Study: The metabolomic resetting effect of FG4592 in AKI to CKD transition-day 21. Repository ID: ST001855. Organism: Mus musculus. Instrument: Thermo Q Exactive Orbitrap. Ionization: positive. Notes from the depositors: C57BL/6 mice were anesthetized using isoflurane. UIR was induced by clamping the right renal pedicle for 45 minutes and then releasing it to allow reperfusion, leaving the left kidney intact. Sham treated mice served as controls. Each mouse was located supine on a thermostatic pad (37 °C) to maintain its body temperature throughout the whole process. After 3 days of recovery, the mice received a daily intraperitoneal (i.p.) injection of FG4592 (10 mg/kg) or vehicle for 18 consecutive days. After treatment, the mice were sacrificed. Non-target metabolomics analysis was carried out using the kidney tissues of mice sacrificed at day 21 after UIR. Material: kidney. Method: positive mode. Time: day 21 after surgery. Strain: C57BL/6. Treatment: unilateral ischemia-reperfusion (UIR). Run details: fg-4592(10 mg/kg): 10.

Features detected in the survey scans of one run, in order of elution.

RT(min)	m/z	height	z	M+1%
3.60	164.1	1.7e5	-	-
3.63	123.0	2.7e6	1	4
3.63	145.0	2.5e6	-	-
3.63	127.0	2.4e6	-	-
3.63	171.1	2.1e6	1	13
3.63	159.0	1.7e6	1	20
3.63	119.0	1.2e6	-	-
3.63	166.1	8.2e5	-	-
3.63	224.1	7.9e5	-	-
3.63	344.1	7.1e5	1	22
3.63	129.1	6.9e5	-	-
3.63	221.1	5.2e5	-	-
3.63	121.1	4.4e5	-	-
3.63	187.1	3.4e5	-	-
3.63	460.2	3.1e5	-	-
3.63	98.1	3.0e5	-	-
3.63	139.0	2.4e5	-	-
3.63	478.1	2.1e5	-	-
3.63	211.1	1.9e5	-	-
3.63	176.1	1.9e5	-	-
3.65	205.1	2.8e6	1	12
3.65	123.1	2.1e6	1	5
3.65	147.0	1.3e6	1	12
3.65	160.0	8.2e5	-	-
3.65	114.1	8.2e5	-	-
3.65	107.1	5.8e5	-	-
3.65	151.1	5.7e5	-	-
3.65	237.1	4.0e5	-	-
3.65	131.1	3.3e5	-	-
3.65	213.1	3.0e5	-	-
3.65	142.0	2.2e5	-	-
3.65	147.1	1.7e5	-	-
3.65	228.2	1.7e5	-	-
3.68	153.0	1.1e6	1	6
3.68	153.1	6.1e5	1	10
3.68	99.0	2.8e5	-	-
3.68	436.3	2.8e5	-	-
3.68	115.1	2.7e5	-	-
3.68	120.1	2.6e5	-	-
3.68	88.1	2.6e5	-	-
3.68	322.1	2.6e5	-	-
3.68	131.1	1.7e5	-	-
3.68	139.1	1.6e5	-	-
3.70	127.0	2.4e6	-	-
3.70	171.1	2.0e6	1	13
3.70	115.0	4.7e5	-	-
3.70	99.1	4.2e5	-	-
3.70	137.1	3.6e5	-	-
3.70	249.1	3.2e5	-	-
3.70	169.1	2.5e5	-	-
3.70	148.1	2.3e5	-	-
3.70	103.0	1.8e5	-	-
3.72	237.2	4.6e5	-	-
3.72	158.1	4.3e5	-	-
3.72	182.0	3.3e5	-	-
3.72	98.1	2.6e5	-	-
3.72	185.1	2.1e5	-	-
3.72	213.1	2.0e5	-	-
3.72	279.1	1.7e5	-	-
3.75	104.1	1.4e6	-	-
3.75	129.0	6.7e5	-	-
3.75	182.0	4.8e5	-	-
3.75	129.1	4.3e5	-	-
3.75	226.1	3.7e5	-	-
3.75	125.1	2.8e5	-	-
3.75	158.0	2.6e5	-	-
3.75	287.1	2.5e5	-	-
3.75	181.0	2.3e5	-	-
3.75	179.1	1.9e5	-	-
3.78	123.1	1.9e6	-	-
3.78	102.1	1.8e6	-	-
3.78	127.1	1.1e6	-	-
3.78	102.1	1.0e6	-	-
3.78	142.0	9.4e5	-	-
3.78	114.1	6.6e5	-	-
3.78	344.1	4.1e5	-	-
3.78	168.1	2.4e5	-	-
3.78	199.1	1.8e5	-	-
3.78	84.1	1.8e5	-	-
3.78	140.0	1.8e5	-	-
3.80	205.1	2.6e6	1	13
3.80	113.0	1.8e6	-	-
3.80	199.2	1.2e6	-	-
3.80	128.1	1.2e6	-	-
3.80	153.0	1.1e6	-	-
3.80	111.1	1.0e6	-	-
3.80	126.1	8.5e5	-	-
3.80	144.1	6.6e5	-	-
3.80	119.1	5.1e5	-	-
3.80	120.1	4.1e5	-	-
3.80	140.1	3.8e5	-	-
3.80	140.0	3.4e5	-	-
3.80	88.1	2.8e5	-	-
3.80	211.1	2.2e5	-	-
3.82	144.1	9.9e5	-	-
3.82	143.0	9.8e5	-	-
3.82	182.1	7.1e5	-	-
3.82	115.0	5.7e5	-	-
3.82	218.1	5.5e5	-	-
3.82	107.1	5.3e5	-	-
3.82	160.1	3.1e5	-	-
3.82	169.1	2.8e5	-	-
3.82	221.2	1.8e5	-	-
3.85	187.1	3.2e5	-	-
3.85	221.1	3.1e5	-	-
3.85	117.1	2.2e5	-	-
3.88	127.0	2.3e6	-	-
3.88	138.1	4.0e5	-	-
3.88	154.0	2.8e5	-	-
3.88	179.1	2.3e5	-	-
3.88	149.1	1.8e5	-	-
3.90	140.0	3.2e5	-	-
3.90	142.1	2.4e5	-	-
3.92	127.0	2.4e6	-	-
3.92	171.1	2.1e6	-	-
3.92	224.1	6.4e5	-	-
3.92	138.1	4.6e5	-	-
3.92	152.1	2.6e5	-	-
3.95	128.1	1.0e6	-	-
3.95	144.1	8.8e5	-	-
3.95	135.1	2.4e5	-	-
3.95	139.1	2.2e5	-	-
3.97	145.0	2.5e6	-	-
3.97	153.0	1.1e6	1	19
3.97	128.1	1.0e6	-	-
3.97	99.1	4.5e5	-	-
3.97	237.1	4.2e5	-	-
3.97	100.1	2.6e5	-	-
3.97	99.0	2.5e5	-	-
3.97	204.1	2.5e5	-	-
3.97	174.1	2.5e5	-	-
3.97	162.1	1.8e5	-	-
4.00	127.1	8.7e5	-	-
4.00	153.1	3.8e5	-	-
4.00	137.1	3.6e5	-	-
4.00	163.0	2.8e5	-	-
4.00	156.1	2.2e5	-	-
4.00	185.1	2.1e5	-	-
4.00	142.1	1.9e5	-	-
4.00	148.1	1.9e5	-	-
4.00	211.1	1.6e5	-	-
4.02	145.1	2.7e6	-	-
4.02	205.1	2.7e6	1	13
4.02	410.3	1.2e6	1	27
4.02	128.1	1.2e6	-	-
4.02	129.1	6.5e5	-	-
4.02	130.1	6.0e5	-	-
4.02	115.0	5.3e5	-	-
4.02	158.1	4.3e5	-	-
4.02	187.1	3.6e5	-	-
4.02	160.1	3.1e5	-	-
4.02	231.2	2.9e5	-	-
4.02	121.1	2.5e5	-	-
4.02	168.1	2.3e5	-	-
4.02	161.1	2.0e5	-	-
4.02	98.1	1.8e5	-	-
4.02	185.2	1.7e5	-	-
4.05	113.0	1.8e6	-	-
4.05	153.1	8.7e5	-	-
4.05	133.1	3.8e5	-	-
4.05	140.1	3.3e5	-	-
4.05	194.1	2.1e5	-	-
4.05	128.0	2.1e5	-	-
4.05	84.1	2.0e5	-	-
4.05	173.1	1.6e5	-	-
4.07	155.0	6.3e5	-	-
4.07	176.0	5.3e5	-	-
4.07	264.1	4.1e5	-	-
4.07	246.1	2.9e5	-	-
4.07	169.1	2.3e5	-	-
4.07	116.1	1.7e5	-	-
4.10	166.1	4.4e5	-	-
4.10	153.1	4.2e5	-	-
4.10	120.1	3.0e5	-	-
4.10	99.0	2.5e5	-	-
4.10	155.1	2.1e5	-	-
4.10	228.2	1.7e5	-	-
4.12	205.1	2.5e6	-	-
4.12	123.1	1.8e6	1	7
4.12	151.1	5.2e5	-	-
4.12	140.1	3.3e5	-	-
4.12	217.2	2.8e5	-	-
4.12	152.1	2.6e5	-	-
4.12	145.1	1.7e5	-	-
4.12	161.1	1.6e5	-	-
4.15	171.1	2.1e6	1	10
4.15	127.1	6.5e5	-	-
4.15	194.1	6.0e5	1	23
4.15	131.1	3.1e5	-	-
4.15	182.1	3.1e5	-	-
4.17	199.2	1.0e6	-	-
4.17	224.1	7.5e5	1	15
4.17	138.1	4.6e5	-	-
4.17	115.0	4.5e5	-	-
4.17	137.1	4.3e5	-	-
4.17	120.1	4.2e5	-	-
4.17	140.0	3.0e5	-	-
4.17	217.2	2.5e5	-	-
4.17	168.1	1.7e5	-	-
4.17	139.1	1.7e5	-	-
4.20	205.1	2.7e6	-	-
4.20	116.1	1.0e6	-	-
4.20	143.0	9.9e5	-	-
4.20	128.1	9.5e5	-	-
4.20	194.1	6.4e5	-	-
4.20	237.2	4.8e5	-	-
4.20	163.0	3.1e5	-	-
4.20	358.1	3.1e5	-	-
4.20	174.1	2.2e5	-	-
4.20	163.1	2.0e5	-	-
4.20	143.1	1.8e5	-	-
4.22	145.0	2.7e6	-	-
4.22	187.1	2.9e5	-	-
4.25	127.0	2.3e6	-	-
4.25	183.0	9.7e5	1	9
4.25	126.1	8.6e5	-	-
4.27	153.0	1.0e6	-	-
4.27	160.0	9.3e5	1	18
4.27	144.1	9.2e5	-	-
4.27	132.0	6.0e5	-	-
4.27	152.1	3.1e5	-	-
4.27	140.1	3.0e5	-	-
4.27	167.0	2.7e5	-	-
4.27	117.1	2.2e5	-	-
4.27	211.1	2.1e5	-	-
4.27	179.1	2.0e5	-	-
4.30	130.1	5.9e5	-	-
4.30	156.0	5.5e5	-	-
4.30	125.1	2.1e5	-	-
4.32	199.2	1.0e6	-	-
4.32	140.1	3.5e5	-	-
4.32	262.0	2.2e5	-	-
4.32	163.1	2.0e5	-	-
4.35	237.1	4.1e5	-	-
4.35	103.0	1.7e5	-	-
4.37	113.0	1.8e6	-	-
4.37	129.1	7.0e5	-	-
4.37	155.1	2.4e5	-	-
4.37	154.1	2.1e5	-	-
4.40	127.0	2.3e6	-	-
4.40	171.1	2.3e6	-	-
4.40	101.1	2.0e6	-	-
4.40	159.0	2.0e6	-	-
4.40	123.1	1.7e6	-	-
4.40	104.1	1.3e6	-	-
4.40	160.0	9.7e5	-	-
4.40	130.1	7.7e5	-	-
4.40	99.0	2.9e5	-	-
4.40	217.2	2.7e5	-	-
4.40	135.0	2.5e5	-	-
4.40	139.1	1.7e5	-	-
4.40	100.1	1.6e5	-	-
4.40	195.1	1.6e5	-	-
4.40	308.1	1.6e5	-	-
4.42	132.0	5.5e5	-	-
4.42	140.0	3.1e5	-	-
4.42	88.1	2.6e5	-	-
4.42	112.1	2.4e5	-	-
4.42	162.1	1.6e5	-	-
4.42	140.0	1.6e5	-	-
4.45	137.1	4.1e5	-	-
4.45	169.1	2.7e5	-	-
4.47	145.0	2.4e6	-	-
4.47	102.1	1.7e6	-	-
4.47	155.0	6.0e5	-	-
4.47	144.1	5.9e5	-	-
4.47	139.0	2.3e5	-	-
4.47	168.1	2.1e5	-	-
4.47	84.1	1.9e5	-	-
4.47	170.1	1.8e5	-	-
4.50	127.0	2.2e6	1	17
4.50	102.1	1.2e6	-	-
4.50	153.0	9.5e5	1	7
4.50	143.0	9.3e5	-	-
4.50	115.0	5.3e5	-	-
4.50	166.1	5.3e5	-	-
4.50	151.1	5.2e5	-	-
4.50	138.1	4.8e5	-	-
4.50	83.1	4.4e5	-	-
4.50	237.1	4.1e5	-	-
4.50	206.1	4.0e5	1	22
4.50	133.1	3.6e5	-	-
4.50	128.0	2.9e5	-	-
4.50	125.1	2.4e5	-	-
4.50	112.1	2.3e5	-	-
4.50	174.1	1.7e5	-	-
4.50	163.1	1.7e5	-	-
4.52	102.1	1.7e6	-	-
4.52	116.1	1.3e6	1	11
4.52	144.1	9.1e5	-	-
4.52	276.1	7.7e5	-	-
4.52	130.1	7.0e5	-	-
4.52	114.1	6.2e5	-	-
4.52	99.1	4.6e5	-	-
4.52	135.1	2.9e5	-	-
4.52	152.1	2.9e5	-	-
4.52	182.1	2.6e5	-	-
4.52	150.1	2.5e5	-	-
4.52	156.1	1.8e5	-	-
4.55	294.2	2.2e6	1	16
4.55	307.1	2.3e5	-	-
4.57	127.0	2.2e6	-	-
4.57	325.2	1.2e6	-	-
4.57	143.0	9.8e5	-	-
4.57	132.0	5.0e5	-	-
4.57	140.1	3.2e5	-	-
4.57	117.1	1.6e5	-	-
4.60	128.1	1.1e6	-	-
4.60	224.1	1.0e6	1	14
4.60	160.0	8.7e5	-	-
4.60	187.0	5.4e5	-	-
4.60	137.1	3.9e5	-	-
4.60	187.1	3.2e5	-	-
4.60	139.0	2.1e5	-	-
4.63	145.0	2.4e6	1	17
4.63	171.1	2.1e6	-	-
4.63	113.0	1.9e6	-	-
4.63	102.1	1.7e6	1	5
4.63	144.1	8.9e5	-	-
4.63	126.1	7.9e5	-	-
4.63	301.1	7.8e5	-	-
4.63	262.2	7.5e5	1	15
4.63	114.1	7.3e5	-	-
4.63	107.1	5.3e5	-	-
4.63	158.1	4.5e5	-	-
4.63	201.0	4.1e5	-	-
4.63	222.1	3.2e5	-	-
4.63	133.1	3.0e5	-	-
4.63	142.1	3.0e5	-	-
4.63	182.1	2.9e5	-	-
4.63	146.1	2.9e5	-	-
4.63	179.1	2.5e5	-	-
4.63	204.1	2.1e5	-	-
4.65	205.1	2.5e6	1	15
4.65	121.1	3.3e5	-	-
4.65	163.0	2.8e5	-	-
4.65	229.2	2.3e5	-	-
4.65	168.1	2.1e5	-	-
4.65	168.9	1.8e5	-	-
4.65	139.1	1.6e5	-	-
4.68	199.2	1.0e6	-	-
4.68	237.1	4.2e5	-	-
4.68	153.1	3.7e5	-	-
4.68	202.1	2.3e5	-	-
4.68	143.1	1.8e5	-	-
4.68	163.1	1.6e5	-	-
4.70	144.1	8.2e5	-	-
4.70	177.0	7.6e5	1	11
4.70	119.1	4.8e5	-	-
4.70	115.1	3.0e5	-	-
4.70	99.0	2.9e5	-	-
4.70	121.1	2.6e5	-	-
4.70	158.0	2.1e5	-	-
4.73	153.0	9.4e5	-	-
4.73	126.1	8.2e5	-	-
4.73	160.0	7.1e5	-	-
4.73	107.1	4.5e5	1	14
4.73	190.0	4.3e5	-	-
4.73	229.2	2.7e5	-	-
4.73	155.1	2.1e5	-	-
4.75	268.1	2.3e6	1	11
4.75	145.0	2.2e6	-	-
4.75	153.1	2.1e5	-	-
4.75	117.1	2.0e5	-	-
4.75	84.1	1.9e5	-	-
4.75	141.1	1.7e5	-	-
4.78	113.0	1.5e6	-	-
4.78	143.0	8.2e5	-	-
4.78	160.0	7.7e5	-	-
4.78	136.1	7.0e5	-	-
4.80	102.1	1.6e6	-	-
4.80	160.0	6.6e5	-	-
4.80	237.2	4.6e5	-	-
4.80	158.1	4.5e5	-	-
4.80	153.1	3.6e5	-	-
4.80	182.1	3.0e5	-	-
4.83	171.1	2.0e6	-	-
4.83	123.1	1.6e6	-	-
4.83	224.1	1.2e6	-	-
4.83	132.1	4.7e5	-	-
4.83	99.1	4.1e5	-	-
4.83	362.1	3.9e5	-	-
4.83	154.1	3.2e5	-	-
4.83	168.1	2.0e5	-	-
4.85	127.0	2.0e6	-	-
4.85	144.1	9.3e5	-	-
4.85	194.1	9.2e5	-	-
4.85	130.1	6.7e5	-	-
4.85	138.1	4.8e5	-	-
4.85	140.1	3.4e5	-	-
4.85	169.1	2.6e5	-	-
4.88	205.1	2.4e6	1	15
4.88	101.1	1.7e6	-	-
4.88	232.1	1.4e6	-	-
4.88	153.1	6.3e5	-	-
4.88	193.0	5.1e5	-	-
4.88	166.1	4.7e5	-	-
4.88	137.1	3.6e5	-	-
4.88	179.1	2.4e5	-	-
4.90	234.1	5.9e5	1	15
